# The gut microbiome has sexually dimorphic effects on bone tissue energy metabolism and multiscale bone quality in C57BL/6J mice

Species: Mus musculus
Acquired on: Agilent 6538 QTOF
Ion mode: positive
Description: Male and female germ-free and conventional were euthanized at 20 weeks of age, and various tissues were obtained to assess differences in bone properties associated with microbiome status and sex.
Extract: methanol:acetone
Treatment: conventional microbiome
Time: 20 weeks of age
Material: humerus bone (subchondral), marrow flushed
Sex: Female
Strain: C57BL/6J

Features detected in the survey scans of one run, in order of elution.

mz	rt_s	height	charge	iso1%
125.087	10	6.5e3	-	-
437.183	10	2.1e3	-	-
362.917	11	8.4e3	-	-
226.152	11	7.6e3	-	-
121.086	11	6.3e3	-	-
305.148	11	4.8e3	-	-
256.957	11	3.4e3	-	-
111.088	11	2.8e3	-	-
213.139	11	2.1e3	-	-
123.154	11	2.0e3	-	-
226.210	11	1.6e3	-	-
268.257	11	1.6e3	-	-
515.882	11	1.3e3	-	-
447.894	11	1.2e3	-	-
566.880	13	5.6e3	-	-
498.891	13	5.4e3	-	-
231.053	13	4.7e3	-	-
151.126	13	3.1e3	-	-
268.958	13	2.6e3	-	-
104.954	13	2.5e3	-	-
331.204	13	2.2e3	-	-
369.252	13	2.0e3	-	-
230.979	13	1.7e3	-	-
105.994	13	1.1e3	-	-
770.841	14	2.9e3	-	-
296.289	14	1.8e3	-	-
133.956	14	1.7e3	-	-
136.159	14	1.2e3	-	-
430.908	15	7.1e3	-	-
176.062	15	7.0e3	-	-
135.102	15	2.7e3	-	-
128.140	15	2.7e3	-	-
312.033	15	2.3e3	-	-
288.150	15	2.2e3	-	-
126.969	15	2.2e3	-	-
203.061	15	1.9e3	-	-
315.088	15	1.6e3	-	-
284.326	15	1.3e3	-	-
311.923	15	1.3e3	-	-
366.956	15	1.2e3	-	-
120.983	17	4.6e3	-	-
431.060	17	1.9e3	-	-
200.950	17	1.7e3	-	-
608.875	17	1.2e3	-	-
362.924	18	7.9e3	-	-
107.965	18	4.7e3	-	-
131.959	18	3.3e3	-	-
164.139	18	3.2e3	-	-
295.147	18	3.1e3	-	-
355.141	18	2.5e3	-	-
176.035	18	2.5e3	-	-
242.922	18	1.8e3	-	-
252.965	18	1.8e3	-	-
315.187	18	1.7e3	-	-
241.039	18	1.3e3	-	-
245.127	18	1.1e3	-	-
175.030	20	5.2e3	-	-
118.120	20	4.9e3	-	-
176.141	20	3.9e3	-	-
274.058	20	2.2e3	-	-
974.800	20	1.7e3	-	-
300.983	20	1.3e3	-	-
240.171	20	1.2e3	-	-
184.977	21	7.7e3	-	-
144.977	21	4.6e3	-	-
298.965	21	4.2e3	-	-
702.859	21	3.5e3	-	-
243.936	21	3.3e3	-	-
146.978	21	2.6e3	-	-
189.010	21	2.0e3	-	-
289.155	21	1.9e3	-	-
177.010	21	1.4e3	-	-
212.140	22	8.5e3	-	-
161.013	22	3.2e3	-	-
204.058	22	2.8e3	-	-
838.824	22	2.7e3	-	-
245.095	22	2.7e3	-	-
113.105	22	2.3e3	-	-
152.115	22	1.8e3	-	-
317.116	22	1.8e3	-	-
146.999	22	1.6e3	-	-
132.984	24	7.8e3	-	-
213.007	24	2.4e3	-	-
254.244	24	2.0e3	-	-
106.955	24	1.7e3	-	-
282.271	24	1.6e3	-	-
171.182	24	1.3e3	-	-
217.097	25	6.9e3	-	-
134.093	25	6.8e3	-	-
130.155	25	3.9e3	-	-
319.145	25	3.8e3	-	-
437.183	25	1.6e3	-	-
120.078	26	1.9e3	-	-
174.993	26	1.5e3	-	-
583.873	26	1.2e3	-	-
162.012	28	3.0e3	-	-
369.252	28	1.7e3	-	-
284.326	28	1.4e3	-	-
135.001	29	9.3e3	-	-
134.016	29	4.7e3	-	-
268.257	29	1.4e3	-	-
515.882	29	1.3e3	-	-
139.121	30	3.6e3	-	-
101.114	30	2.7e3	-	-
217.041	30	2.2e3	-	-
188.026	32	3.0e3	-	-
288.074	32	1.3e3	-	-
295.087	33	6.5e3	-	-
107.070	33	2.8e3	-	-
167.152	33	2.3e3	-	-
389.243	33	2.3e3	-	-
190.039	33	2.2e3	-	-
355.279	33	1.0e3	-	-
106.062	35	2.8e3	-	-
233.072	35	2.6e3	-	-
312.033	35	1.9e3	-	-
323.039	35	1.4e3	-	-
311.923	35	1.1e3	-	-
305.154	36	4.8e3	-	-
217.077	36	2.9e3	-	-
303.135	36	1.2e3	-	-
349.176	37	1.9e3	-	-
267.090	37	1.3e3	-	-
162.992	39	7.6e3	-	-
104.104	39	4.0e3	-	-
192.155	39	1.7e3	-	-
165.009	39	1.7e3	-	-
241.039	39	1.5e3	-	-
205.038	39	1.4e3	-	-
217.103	40	6.6e3	-	-
255.054	40	3.7e3	-	-
215.119	40	2.6e3	-	-
369.258	40	1.8e3	-	-
320.949	40	1.6e3	-	-
203.026	40	1.4e3	-	-
214.136	41	6.1e3	-	-
437.190	41	1.6e3	-	-
267.113	41	1.6e3	-	-
231.090	41	1.3e3	-	-
329.100	41	1.1e3	-	-
174.148	41	9.7e2	-	-
162.047	43	5.6e3	-	-
289.119	43	2.5e3	-	-
298.022	43	1.8e3	-	-
191.024	43	1.5e3	-	-
160.031	44	2.9e3	-	-
163.130	44	1.6e3	-	-
708.504	50	1.7e3	-	-
666.364	51	2.4e3	-	-
419.179	54	7.6e3	-	-
343.216	54	7.2e3	-	-
550.620	54	5.9e3	-	-
667.360	54	1.8e3	-	-
532.323	99	7.8e3	-	-
766.521	100	8.7e3	-	-
363.189	100	8.4e3	-	-
733.540	101	8.7e3	-	-
289.155	103	8.5e3	-	-
581.363	104	8.0e3	-	-
903.548	108	6.7e3	-	-
905.510	109	8.7e3	-	-
581.354	109	7.7e3	-	-
226.100	109	7.6e3	-	-
819.467	112	8.4e3	-	-
668.583	112	6.4e3	-	-
560.497	115	8.0e3	-	-
430.259	116	7.5e3	-	-
836.582	116	6.6e3	-	-
479.241	118	8.3e3	-	-
414.981	120	8.6e3	-	-
834.669	122	6.4e3	-	-
261.493	123	7.5e3	-	-
597.302	126	8.0e3	-	-
956.641	126	7.2e3	-	-
928.606	126	7.2e3	-	-
304.292	127	8.5e3	-	-
479.317	127	7.9e3	-	-
332.325	130	8.6e3	-	-
371.943	130	8.2e3	-	-
123.154	131	8.5e3	-	-
324.241	134	9.2e3	-	-
369.425	134	8.1e3	-	-
104.467	135	6.6e3	-	-
104.417	137	7.7e3	-	-
232.149	138	7.9e3	-	-
371.159	142	6.5e3	-	-
121.102	143	7.4e3	-	-
101.058	143	7.1e3	-	-
396.904	143	6.3e3	-	-
617.850	145	6.2e3	-	-
685.833	146	5.4e3	-	-
175.952	148	9.3e3	-	-
315.156	148	8.6e3	-	-
413.891	148	7.8e3	-	-
566.855	148	7.2e3	-	-
481.879	149	8.8e3	-	-
104.424	152	8.8e3	-	-
464.885	152	8.3e3	-	-
104.474	152	7.2e3	-	-
104.612	152	4.5e3	-	-
